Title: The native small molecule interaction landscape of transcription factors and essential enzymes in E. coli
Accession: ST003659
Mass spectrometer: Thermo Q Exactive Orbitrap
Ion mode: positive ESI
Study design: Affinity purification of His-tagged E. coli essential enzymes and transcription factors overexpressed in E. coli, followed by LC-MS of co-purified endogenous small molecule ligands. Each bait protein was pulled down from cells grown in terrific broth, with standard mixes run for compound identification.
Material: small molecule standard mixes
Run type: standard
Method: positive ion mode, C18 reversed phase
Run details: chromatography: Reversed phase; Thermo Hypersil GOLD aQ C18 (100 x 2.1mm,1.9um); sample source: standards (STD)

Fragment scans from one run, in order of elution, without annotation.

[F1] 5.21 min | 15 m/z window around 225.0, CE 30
S, > 20 %: m/z 57.071, 58.066, 62.061, 69.070, 71.086, 79.055, 81.070, 84.960, 93.070, 95.049, 95.086, 109.101, 121.065, 131.049, 165.054, 224.128, 225.042, 225.091

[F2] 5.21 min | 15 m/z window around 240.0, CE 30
S, > 20 %: m/z 57.071, 58.066, 69.071, 81.070, 95.086, 208.883, 226.893, 235.169
M, 5–20 %: m/z 55.055, 67.055, 83.086, 107.086, 109.101, 121.101, 123.117, 135.080, 180.888, 224.898

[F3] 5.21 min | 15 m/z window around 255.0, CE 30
S, > 20 %: m/z 57.071, 67.055, 69.070, 81.070, 83.086, 93.037, 95.086, 109.101, 167.085, 218.869, 255.064
M, 5–20 %: m/z 51.941, 55.055, 71.086, 107.086, 121.101, 123.117, 209.117

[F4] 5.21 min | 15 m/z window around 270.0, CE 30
S, > 20 %: m/z 167.073, 182.096
M, 5–20 %: m/z 57.071, 69.071, 81.070, 90.092, 95.086, 109.101, 183.100, 218.868, 269.080
W, ≤ 5 %: m/z 71.086, 83.086, 88.076, 93.037, 123.117, 240.232, 270.083

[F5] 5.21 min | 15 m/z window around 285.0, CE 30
S, > 20 %: m/z 55.055, 57.071, 67.055, 69.070, 81.070, 83.086, 93.037, 95.086, 109.101, 121.101, 135.044, 135.116, 149.023, 201.055, 218.867, 226.893, 283.263, 285.076

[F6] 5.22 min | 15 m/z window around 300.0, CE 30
S, > 20 %: m/z 55.055, 57.071, 67.055, 69.071, 71.086, 81.070, 83.086, 93.037, 93.070, 95.086, 97.102, 107.086, 109.101, 121.101, 123.117, 135.116, 218.868, 299.061

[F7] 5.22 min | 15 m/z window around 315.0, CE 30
S, > 20 %: m/z 57.071, 69.071, 75.027, 77.042, 81.070, 83.086, 91.058, 93.037, 95.086, 109.101, 209.117, 237.112, 309.203
M, 5–20 %: m/z 67.055, 107.086, 121.101, 225.139, 255.122

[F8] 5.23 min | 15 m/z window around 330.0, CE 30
S, > 20 %: m/z 75.027, 93.037, 325.292
M, 5–20 %: m/z 95.016, 326.294
W, ≤ 5 %: m/z 55.055, 57.071, 67.055, 69.070, 81.070, 83.086, 94.036, 95.034, 95.086, 109.101, 111.047, 123.117, 323.277

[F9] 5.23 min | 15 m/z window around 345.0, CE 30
S, > 20 %: m/z 75.027, 77.042, 91.058, 93.037, 329.323
M, 5–20 %: m/z 59.032, 61.011, 67.055, 69.071, 79.021, 81.070, 95.086, 97.102, 105.073, 109.101, 323.276, 330.326, 341.286

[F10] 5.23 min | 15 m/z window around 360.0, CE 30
S, > 20 %: m/z 69.071, 75.027, 81.070, 93.037, 95.086, 107.053, 109.101, 323.276
M, 5–20 %: m/z 55.055, 57.071, 67.055, 83.086, 93.070, 97.101, 107.086, 121.101, 123.117, 339.271

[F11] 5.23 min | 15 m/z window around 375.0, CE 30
S, > 20 %: m/z 55.055, 57.071, 67.055, 69.071, 75.027, 81.070, 83.086, 91.058, 93.037, 95.016, 95.086, 107.086, 109.102, 121.101, 123.117, 135.117, 266.959, 355.069

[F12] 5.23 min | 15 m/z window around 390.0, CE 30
S, > 20 %: m/z 55.055, 57.071, 67.055, 69.071, 71.086, 81.070, 83.086, 93.037, 95.086, 97.101, 107.086, 109.102, 111.117, 121.101, 123.117, 149.023, 167.055, 197.201

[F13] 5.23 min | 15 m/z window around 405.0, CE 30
S, > 20 %: m/z 55.055, 57.071, 67.055, 69.071, 71.086, 81.070, 83.086, 93.037, 95.086, 97.101, 107.086, 109.101, 121.101, 123.080, 123.117, 129.018, 171.014, 185.081

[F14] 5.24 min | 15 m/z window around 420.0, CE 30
S, > 20 %: m/z 57.071, 69.071, 71.086, 81.070, 83.086, 85.102, 93.037, 95.086, 107.086, 109.101, 119.086, 121.028, 121.101, 123.117, 149.023, 171.014
M, 5–20 %: m/z 55.055, 67.055

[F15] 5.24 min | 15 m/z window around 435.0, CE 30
S, > 20 %: m/z 55.055, 57.071, 69.071, 81.070, 83.086, 90.977, 93.037, 93.070, 95.086, 97.101, 98.984, 109.102, 121.101, 123.081, 123.117, 185.029, 210.127, 435.307

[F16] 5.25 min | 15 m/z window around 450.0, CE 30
S, > 20 %: m/z 428.134, 429.137, 445.160, 446.163
M, 5–20 %: m/z 69.071, 95.086, 98.060, 109.101, 126.055, 149.023, 154.050, 201.055, 267.065, 269.081, 321.076, 339.087, 410.123, 449.324

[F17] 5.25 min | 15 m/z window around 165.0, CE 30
S, > 20 %: m/z 56.943, 72.938, 81.070, 84.960, 89.071, 90.948, 104.964, 107.086, 108.958, 109.065, 122.974, 123.080, 132.958, 149.023, 150.969, 152.062, 163.039, 165.070

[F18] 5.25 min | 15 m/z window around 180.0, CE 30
S, > 20 %: m/z 51.941, 69.071, 81.070, 95.086, 105.034, 107.086, 121.101, 123.081, 132.959, 134.956, 146.060, 149.023, 150.951, 152.966, 159.013, 163.977, 167.073, 174.055

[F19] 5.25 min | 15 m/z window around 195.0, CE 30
S, > 20 %: m/z 55.055, 57.071, 69.071, 74.097, 81.070, 83.086, 89.060, 93.070, 95.086, 107.086, 109.101, 111.117, 121.101, 135.044, 135.117, 139.111, 167.070, 194.117

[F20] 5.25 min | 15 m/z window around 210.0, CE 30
S, > 20 %: m/z 55.055, 57.071, 67.055, 69.071, 81.070, 83.086, 93.070, 95.050, 95.086, 107.086, 109.101, 121.101, 135.117, 141.000, 149.023, 158.027, 202.964, 209.152

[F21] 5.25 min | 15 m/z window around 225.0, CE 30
S, > 20 %: m/z 57.071, 58.066, 62.061, 69.071, 71.086, 79.055, 81.070, 84.960, 90.977, 93.070, 95.049, 95.086, 121.065, 165.055, 212.237, 224.128, 225.043, 225.091

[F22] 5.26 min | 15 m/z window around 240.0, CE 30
S, > 20 %: m/z 57.071, 58.066, 81.070, 95.086, 208.883, 226.893, 235.169
M, 5–20 %: m/z 67.055, 69.071, 83.086, 93.037, 107.086, 109.101, 121.101, 123.117, 135.080, 224.898, 237.079

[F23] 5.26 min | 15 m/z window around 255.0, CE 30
S, > 20 %: m/z 57.071, 69.071, 81.070, 83.086, 93.037, 95.086, 109.101, 167.085, 209.117, 255.065
M, 5–20 %: m/z 51.941, 55.055, 67.055, 71.086, 107.086, 121.101, 123.117, 218.868

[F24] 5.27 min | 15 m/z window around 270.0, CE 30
S, > 20 %: m/z 167.073, 182.096
M, 5–20 %: m/z 57.071, 69.071, 81.070, 90.092, 95.086, 109.101, 183.100, 218.868, 269.080
W, ≤ 5 %: m/z 71.086, 83.086, 88.076, 93.037, 123.117, 240.233, 270.084

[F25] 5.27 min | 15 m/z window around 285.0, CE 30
S, > 20 %: m/z 55.055, 57.071, 67.055, 69.071, 71.086, 81.070, 83.086, 93.037, 95.086, 109.102, 121.101, 123.117, 149.023, 201.054, 218.868, 226.894, 283.263, 285.076

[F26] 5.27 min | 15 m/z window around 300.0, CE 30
S, > 20 %: m/z 55.055, 57.071, 67.055, 69.071, 71.086, 81.070, 83.086, 91.054, 93.037, 95.086, 97.102, 107.086, 109.101, 121.101, 123.117, 135.117, 218.867, 299.061

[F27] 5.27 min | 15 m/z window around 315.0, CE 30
S, > 20 %: m/z 57.071, 67.055, 69.071, 75.027, 77.042, 81.070, 83.086, 91.058, 93.037, 95.086, 109.101, 123.117, 209.117, 237.112, 309.203
M, 5–20 %: m/z 55.055, 97.101, 121.101

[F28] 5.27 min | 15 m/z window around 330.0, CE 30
S, > 20 %: m/z 75.027, 93.037, 325.292
M, 5–20 %: m/z 95.016, 326.294
W, ≤ 5 %: m/z 67.055, 69.071, 81.070, 83.086, 94.036, 95.034, 95.086, 109.101, 121.101, 123.117, 323.277

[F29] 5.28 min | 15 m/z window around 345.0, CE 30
S, > 20 %: m/z 75.027, 77.042, 91.058, 93.037, 329.323
M, 5–20 %: m/z 61.011, 67.055, 69.071, 79.022, 81.070, 83.086, 95.086, 97.102, 105.073, 109.101, 323.276, 330.325, 341.286

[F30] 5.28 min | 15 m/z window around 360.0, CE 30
S, > 20 %: m/z 69.071, 75.027, 81.070, 93.037, 95.086, 107.053, 109.101, 323.276
M, 5–20 %: m/z 55.055, 57.071, 67.055, 71.086, 83.086, 93.070, 97.101, 107.086, 121.101, 123.117
